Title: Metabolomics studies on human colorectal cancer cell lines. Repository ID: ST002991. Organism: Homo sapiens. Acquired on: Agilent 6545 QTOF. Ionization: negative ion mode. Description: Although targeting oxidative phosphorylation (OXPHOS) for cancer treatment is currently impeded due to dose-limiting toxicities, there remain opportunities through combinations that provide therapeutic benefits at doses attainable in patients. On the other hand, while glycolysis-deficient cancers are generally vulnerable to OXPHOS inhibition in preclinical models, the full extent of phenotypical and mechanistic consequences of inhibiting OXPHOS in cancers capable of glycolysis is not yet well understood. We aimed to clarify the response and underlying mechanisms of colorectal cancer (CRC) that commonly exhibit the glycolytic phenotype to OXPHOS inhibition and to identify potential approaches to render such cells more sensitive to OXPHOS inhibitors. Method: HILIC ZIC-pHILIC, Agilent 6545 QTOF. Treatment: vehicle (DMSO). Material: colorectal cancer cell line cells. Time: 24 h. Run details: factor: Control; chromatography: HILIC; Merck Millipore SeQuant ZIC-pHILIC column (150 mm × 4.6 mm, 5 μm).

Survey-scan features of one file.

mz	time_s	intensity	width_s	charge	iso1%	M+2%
420.250	202	5.8e3	28	-	-	-
527.445	202	5.3e3	22	-	-	-
674.637	202	4.5e3	30	1	57	-
544.444	202	4.4e3	23	-	-	-
850.567	202	4.3e3	52	-	-	-
826.672	202	4.1e3	34	-	-	-
867.545	202	4.1e3	22	-	-	-
855.590	202	3.7e3	45	-	-	-
825.660	202	3.1e3	36	-	-	-
112.986	202	3.1e3	14	-	-	-
826.557	202	2.7e3	26	-	-	-
618.579	202	2.5e3	15	-	-	-
381.236	202	2.5e3	3	-	-	-
397.224	202	2.5e3	5	-	-	-
327.230	202	7.9e3	26	-	-	-
282.271	202	6.9e3	26	-	-	-
808.656	202	4.3e3	12	1	47	-
758.563	202	3.9e3	34	1	65	-
298.176	202	3.3e3	9	-	-	-
715.507	203	8.4e3	40	-	-	-
874.611	203	6.9e3	47	-	-	-
721.499	203	6.3e3	34	-	-	-
755.566	203	4.8e3	29	-	-	-
878.592	203	4.6e3	43	-	-	-
686.516	203	3.4e3	29	-	-	-
697.482	203	2.6e3	20	-	-	-
851.553	203	2.2e3	7	-	-	-
724.523	204	7.8e3	42	1	65	-
834.609	204	7.6e3	40	-	-	-
854.587	204	6.8e3	39	-	-	-
824.658	204	6.2e3	35	-	-	-
313.170	204	5.5e3	13	-	-	-
796.557	204	4.4e3	41	-	-	-
685.512	204	4.2e3	35	-	-	-
664.622	204	3.8e3	22	-	-	-
718.559	204	3.5e3	11	-	-	-
592.584	204	3.5e3	28	-	-	-
626.545	204	3.3e3	37	-	-	-
736.517	204	3.2e3	41	-	-	-
690.619	204	2.7e3	13	-	-	-
686.468	204	2.7e3	9	-	-	-
752.544	204	9.4e3	50	-	-	-
698.505	204	8.2e3	38	-	-	-
852.573	204	6.1e3	39	-	-	-
327.251	204	5.1e3	28	-	-	-
303.231	204	4.6e3	30	-	-	-
674.490	204	3.7e3	33	-	-	-
903.618	204	3.5e3	27	-	-	-
782.577	204	3.3e3	36	-	-	-
509.285	204	3.2e3	34	-	-	-
731.532	204	3.0e3	39	-	-	-
480.969	204	3.0e3	98	-	-	-
305.247	204	2.8e3	14	-	-	-
303.253	204	2.7e3	5	-	-	-
285.269	204	2.7e3	19	-	-	-
144.992	204	2.7e3	8	-	-	-
689.522	204	2.6e3	18	-	-	-
824.574	204	2.2e3	5	-	-	-
698.547	205	6.9e3	36	-	-	-
738.505	205	6.1e3	47	-	-	-
645.448	205	4.8e3	45	-	-	-
430.972	205	4.7e3	89	-	-	-
309.278	205	4.7e3	22	-	-	-
632.629	205	2.9e3	6	-	-	-
432.276	205	2.6e3	9	-	-	-
688.491	206	9.4e3	46	-	-	-
299.257	206	4.8e3	34	-	-	-
769.554	206	3.6e3	41	-	-	-
313.235	206	2.8e3	3	-	-	-
363.259	206	2.5e3	9	-	-	-
299.278	206	2.1e3	8	-	-	-
495.268	206	7.3e3	17	-	-	-
388.154	206	5.7e3	35	-	-	-
195.004	206	5.3e3	62	-	-	-
560.898	206	4.5e3	7	-	-	-
269.247	206	3.5e3	35	-	-	-
385.292	206	2.7e3	18	-	-	-
784.582	206	2.4e3	13	-	-	-
254.238	206	2.2e3	7	-	-	-
729.532	207	9.7e3	37	-	-	-
266.150	207	8.0e3	24	-	-	-
329.246	207	5.7e3	30	-	-	-
337.202	207	5.2e3	45	-	-	-
370.277	207	4.3e3	32	-	-	-
279.232	207	3.7e3	39	-	-	-
509.317	207	2.6e3	11	-	-	-
645.476	207	2.4e3	13	-	-	-
329.112	207	2.1e3	5	-	-	-
830.588	208	7.2e3	46	1	54	-
291.162	208	4.7e3	3	-	-	-
328.231	208	4.4e3	30	-	-	-
266.170	208	3.9e3	25	-	-	-
329.267	208	3.5e3	19	-	-	-
438.258	208	2.4e3	11	-	-	-
313.271	208	2.1e3	8	-	-	-
321.218	208	8.1e3	36	-	-	-
530.489	208	8.0e3	15	-	-	-
327.183	208	5.8e3	8	-	-	-
313.167	208	5.4e3	15	-	-	-
271.226	208	4.7e3	27	-	-	-
321.170	208	3.8e3	30	-	-	-
594.987	208	3.7e3	14	-	-	-
362.283	208	3.1e3	8	-	-	-
405.269	208	2.6e3	16	-	-	-
341.265	208	2.4e3	17	-	-	-
315.137	209	5.1e3	26	-	-	-
644.984	209	3.3e3	3	-	-	-
111.001	209	3.2e3	6	-	-	-
299.151	209	3.0e3	23	-	-	-
686.505	209	3.0e3	5	-	-	-
429.352	209	2.8e3	26	-	-	-
96.960	209	2.5e3	3	-	-	-
207.156	210	4.1e3	14	-	-	-
341.227	210	3.9e3	17	-	-	-
395.240	210	3.5e3	5	-	-	-
388.177	210	3.1e3	37	-	-	-
342.243	210	3.0e3	25	-	-	-
263.164	210	2.6e3	3	-	-	-
827.674	210	2.1e3	5	-	-	-
298.155	210	6.6e3	24	-	-	-
362.262	210	6.4e3	40	-	-	-
305.174	210	3.5e3	26	-	-	-
328.253	210	2.5e3	11	-	-	-
301.203	210	2.4e3	6	-	-	-
415.297	210	2.3e3	4	-	-	-
673.483	211	7.7e3	48	-	-	-
730.526	211	7.0e3	40	-	-	-
794.949	211	5.5e3	99	-	-	-
297.241	211	3.8e3	26	-	-	-
307.158	211	3.0e3	18	-	-	-
371.277	211	2.8e3	19	-	-	-
343.245	211	2.7e3	17	-	-	-
315.213	211	2.6e3	26	-	-	-
207.138	212	7.1e3	18	-	-	-
178.099	212	4.2e3	18	-	-	-
401.252	212	4.1e3	30	-	-	-
241.216	212	3.6e3	31	-	-	-
656.422	212	3.6e3	18	-	-	-
429.284	212	2.9e3	22	-	-	-
734.491	212	2.7e3	22	-	-	-
311.294	212	2.4e3	6	-	-	-
361.280	212	9.5e3	43	-	-	-
874.662	212	7.3e3	57	1	46	-
330.979	212	7.0e3	106	-	-	-
239.158	212	5.0e3	35	-	-	-
227.218	212	4.0e3	33	-	-	-
355.237	212	3.1e3	6	-	-	-
496.267	212	3.0e3	3	-	-	-
287.221	212	2.3e3	11	-	-	-
398.291	212	2.3e3	13	-	-	-
279.178	213	8.5e3	22	-	-	-
672.475	213	8.2e3	42	-	-	-
313.199	213	7.5e3	18	-	-	-
285.133	213	3.6e3	33	-	-	-
313.231	213	3.5e3	15	-	-	-
871.627	213	2.5e3	9	-	-	-
227.201	214	9.2e3	29	-	-	-
387.237	214	5.8e3	20	-	-	-
60.993	214	5.1e3	41	-	-	-
251.164	214	4.0e3	24	-	-	-
387.263	214	3.1e3	23	-	-	-
247.170	214	2.9e3	23	-	-	-
271.247	214	2.8e3	13	-	-	-
632.620	214	2.6e3	5	-	-	-
337.226	214	2.4e3	30	-	-	-
285.239	214	2.2e3	7	-	-	-
873.666	214	9.6e3	64	-	-	-
267.179	214	7.8e3	15	-	-	-
231.003	214	7.5e3	104	-	-	-
560.898	214	5.3e3	8	-	-	-
199.170	214	4.8e3	23	-	-	-
844.945	214	4.7e3	100	-	-	-
223.188	214	3.4e3	80	-	-	-
118.016	214	3.3e3	52	-	-	-
437.282	214	2.9e3	3	-	-	-
277.143	214	2.8e3	20	-	-	-
287.184	214	2.5e3	21	-	-	-
335.185	214	2.5e3	49	-	-	-
469.362	214	2.4e3	15	-	-	-
809.510	214	2.2e3	7	-	-	-
118.029	214	2.2e3	5	-	-	-
235.169	215	8.5e3	20	-	-	-
236.123	215	5.9e3	21	-	-	-
209.154	215	4.8e3	26	-	-	-
225.149	215	4.5e3	36	-	-	-
235.188	215	4.3e3	20	-	-	-
740.527	215	4.1e3	5	-	-	-
475.312	215	3.8e3	22	-	-	-
327.143	215	2.8e3	23	-	-	-
272.121	215	2.7e3	13	-	-	-
368.314	215	2.4e3	6	-	-	-
616.469	216	3.7e3	62	-	-	-
296.157	216	3.0e3	12	-	-	-
380.999	216	2.7e3	6	-	-	-
871.574	216	2.3e3	5	-	-	-
735.525	217	3.1e3	55	-	-	-
250.979	217	2.9e3	16	-	-	-
614.446	217	2.8e3	27	-	-	-
209.086	217	2.5e3	5	-	-	-
220.146	217	9.6e3	17	-	-	-
271.138	217	8.9e3	17	-	-	-
370.332	217	5.8e3	35	-	-	-
380.976	217	4.8e3	102	-	-	-
255.123	217	4.8e3	34	-	-	-
61.009	217	2.5e3	7	-	-	-
562.897	217	2.5e3	5	-	-	-
522.285	217	2.2e3	5	-	-	-
327.180	218	5.7e3	26	-	-	-
220.164	218	4.7e3	18	-	-	-
241.163	218	3.2e3	32	-	-	-
718.557	218	3.0e3	5	-	-	-
373.247	218	2.8e3	10	-	-	-
313.188	219	6.3e3	7	-	-	-
844.597	219	6.1e3	4	-	-	-
373.221	219	4.6e3	31	-	-	-
556.375	219	3.6e3	27	-	-	-
808.656	219	3.4e3	7	-	-	-
433.067	219	2.9e3	64	-	-	-
417.239	219	2.8e3	12	-	-	-
401.279	219	2.7e3	15	-	-	-
233.154	219	2.7e3	30	-	-	-
689.523	219	2.1e3	9	-	-	-
269.158	219	6.0e3	15	-	-	-
181.006	220	5.4e3	95	-	-	-
351.181	220	2.8e3	40	-	-	-
281.002	221	5.4e3	118	-	-	-
353.047	221	3.7e3	17	-	-	-
229.179	221	3.5e3	20	-	-	-
415.266	221	3.2e3	14	-	-	-
273.134	221	3.1e3	8	-	-	-
291.182	221	2.8e3	5	-	-	-
211.132	221	2.6e3	11	-	-	-
771.512	221	2.2e3	3	-	-	-
657.482	221	2.1e3	6	-	-	-
497.332	221	7.1e3	26	-	-	-
394.997	221	5.1e3	37	-	-	-
247.459	221	4.4e3	7	-	-	-
244.137	221	4.3e3	18	-	-	-
323.116	221	3.9e3	28	-	-	-
205.159	221	3.8e3	29	-	-	-
299.183	221	3.3e3	16	-	-	-
522.282	221	2.7e3	31	-	-	-
395.247	221	2.5e3	9	-	-	-
343.172	221	2.4e3	22	-	-	-
734.449	221	2.3e3	11	-	-	-
349.161	221	2.2e3	10	-	-	-
298.173	221	2.1e3	6	-	-	-
871.612	221	2.1e3	15	-	-	-
66.010	222	7.2e3	93	-	-	-
353.205	222	4.0e3	26	-	-	-
66.020	222	3.9e3	92	-	-	-
244.156	222	2.9e3	12	-	-	-
281.139	222	2.8e3	20	-	-	-
281.172	222	2.7e3	22	-	-	-
301.163	222	2.6e3	10	-	-	-
283.153	222	2.6e3	20	-	-	-
353.071	222	2.4e3	8	-	-	-
357.225	222	2.4e3	9	-	-	-
243.122	222	2.1e3	9	-	-	-
733.482	223	2.8e3	9	-	-	-
295.002	223	2.7e3	15	-	-	-
287.148	223	2.7e3	8	-	-	-
754.556	223	2.2e3	11	-	-	-
555.374	223	9.3e3	28	-	-	-
833.547	223	6.7e3	9	-	-	-
344.999	223	4.6e3	118	-	-	-
331.000	223	3.7e3	37	-	-	-
340.226	223	3.3e3	18	-	-	-
435.082	223	2.6e3	12	-	-	-
381.241	223	2.4e3	3	-	-	-
268.161	223	2.3e3	7	-	-	-
307.159	223	2.3e3	7	-	-	-
524.297	224	2.9e3	30	-	-	-
405.269	224	2.7e3	15	-	-	-
562.897	224	2.7e3	3	-	-	-
498.334	224	2.7e3	17	-	-	-
135.985	224	2.3e3	8	-	-	-
563.578	225	4.4e3	11	-	-	-
89.024	225	3.5e3	40	-	-	-
224.056	225	3.1e3	13	-	-	-
809.579	225	2.3e3	5	-	-	-
138.020	225	2.3e3	9	-	-	-
597.303	225	3.4e3	37	-	-	-
370.354	225	3.1e3	10	-	-	-
291.181	225	2.7e3	12	-	-	-
740.556	225	2.3e3	10	-	-	-
599.349	225	2.3e3	31	-	-	-
373.103	225	2.2e3	9	-	-	-
373.251	225	2.1e3	12	-	-	-
207.157	226	2.6e3	10	-	-	-
365.159	226	2.5e3	11	-	-	-
329.191	227	4.7e3	29	-	-	-
193.098	227	4.2e3	24	-	-	-
171.138	227	2.9e3	38	-	-	-
644.959	227	7.0e3	101	-	-	-
239.158	227	5.6e3	18	-	-	-
269.159	227	4.4e3	18	-	-	-
250.976	227	3.2e3	27	-	-	-
253.163	227	3.0e3	24	-	-	-
113.060	227	2.4e3	7	-	-	-
477.340	227	2.3e3	24	-	-	-
368.316	227	2.3e3	16	-	-	-
721.530	227	2.2e3	6	-	-	-
297.242	227	2.2e3	4	-	-	-
672.461	228	6.4e3	7	-	-	-
253.143	228	5.7e3	25	-	-	-
245.004	228	4.5e3	102	-	-	-
359.206	228	4.4e3	42	-	-	-
439.290	228	4.4e3	29	-	-	-
359.231	228	2.8e3	22	-	-	-
352.075	228	2.1e3	8	-	-	-
594.987	229	3.6e3	4	-	-	-
217.144	229	3.1e3	23	-	-	-
429.287	229	2.4e3	4	-	-	-
270.206	229	5.4e3	17	-	-	-
439.314	229	2.2e3	9	-	-	-
209.111	230	7.8e3	18	-	-	-
157.123	231	9.3e3	16	-	-	-
157.138	231	4.6e3	18	-	-	-
326.208	231	3.6e3	5	-	-	-
270.225	231	2.7e3	6	-	-	-
313.235	231	2.6e3	18	-	-	-
343.246	231	2.1e3	8	-	-	-
328.232	231	2.1e3	4	-	-	-
327.228	232	3.0e3	5	-	-	-
240.159	232	2.8e3	10	-	-	-
191.017	232	2.4e3	5	-	-	-
429.354	232	2.2e3	3	-	-	-
305.177	232	2.1e3	6	-	-	-
894.942	233	4.3e3	256	-	-	-
437.265	233	3.7e3	7	-	-	-
381.248	233	3.2e3	18	-	-	-
262.988	233	2.6e3	39	-	-	-
373.104	233	2.2e3	5	-	-	-
394.998	234	5.1e3	7	-	-	-
273.132	234	3.1e3	28	-	-	-
343.210	234	3.0e3	34	-	-	-
301.164	234	3.0e3	16	-	-	-
431.261	234	2.8e3	39	-	-	-
437.282	234	2.5e3	16	-	-	-
803.565	234	2.3e3	5	-	-	-
313.166	235	9.8e3	30	-	-	-
345.191	235	7.9e3	26	1	27	-
478.319	235	3.2e3	10	-	-	-
305.174	235	2.8e3	16	-	-	-
339.222	235	8.3e3	16	-	-	-
494.993	235	6.3e3	9	-	-	-
744.953	235	5.8e3	98	-	-	-
226.181	235	3.7e3	44	-	-	-
435.087	235	2.9e3	9	-	-	-
717.557	236	6.1e3	4	-	-	-
313.189	236	4.8e3	3	-	-	-
421.226	237	4.8e3	15	-	-	-
599.317	237	3.2e3	48	-	-	-
243.123	237	2.3e3	13	-	-	-
203.128	237	4.2e3	35	-	-	-
345.215	237	4.2e3	24	-	-	-
234.988	237	2.6e3	24	-	-	-
272.186	238	5.4e3	30	-	-	-
256.191	238	4.3e3	22	-	-	-
584.355	238	3.4e3	45	-	-	-
314.167	238	2.3e3	31	-	-	-
203.146	238	2.3e3	12	-	-	-
444.995	239	5.2e3	5	-	-	-
271.140	239	3.5e3	6	-	-	-
688.521	239	3.3e3	7	-	-	-
337.200	239	3.2e3	24	-	-	-
462.298	239	2.9e3	41	-	-	-
143.107	239	2.6e3	20	-	-	-
733.495	239	2.1e3	9	-	-	-
544.992	240	4.8e3	5	-	-	-
729.546	240	3.3e3	5	-	-	-
173.134	240	2.5e3	22	-	-	-
281.173	240	2.3e3	16	-	-	-
173.118	240	5.3e3	16	-	-	-
272.206	240	3.0e3	23	-	-	-
870.598	240	2.7e3	12	-	-	-
331.199	241	2.7e3	11	-	-	-
808.505	241	2.3e3	22	-	-	-
238.146	241	2.2e3	18	-	-	-
556.325	242	5.5e3	38	-	-	-
239.092	242	5.1e3	46	-	-	-
480.308	242	3.4e3	38	-	-	-
182.009	242	2.2e3	16	-	-	-
474.427	242	2.5e3	18	-	-	-
745.498	242	2.1e3	8	-	-	-
740.523	243	2.8e3	26	-	-	-
437.271	243	2.7e3	3	-	-	-
265.151	244	9.5e3	7	-	-	-
267.179	244	3.8e3	21	-	-	-
834.592	244	3.7e3	7	-	-	-
315.140	244	2.3e3	17	-	-	-
199.114	244	2.9e3	5	-	-	-
294.199	245	4.8e3	5	-	-	-
199.097	245	4.6e3	37	-	-	-
850.543	245	2.2e3	12	-	-	-
331.175	246	5.2e3	39	-	-	-
315.178	246	2.8e3	3	-	-	-
250.980	246	2.6e3	14	-	-	-
243.124	246	2.1e3	6	-	-	-
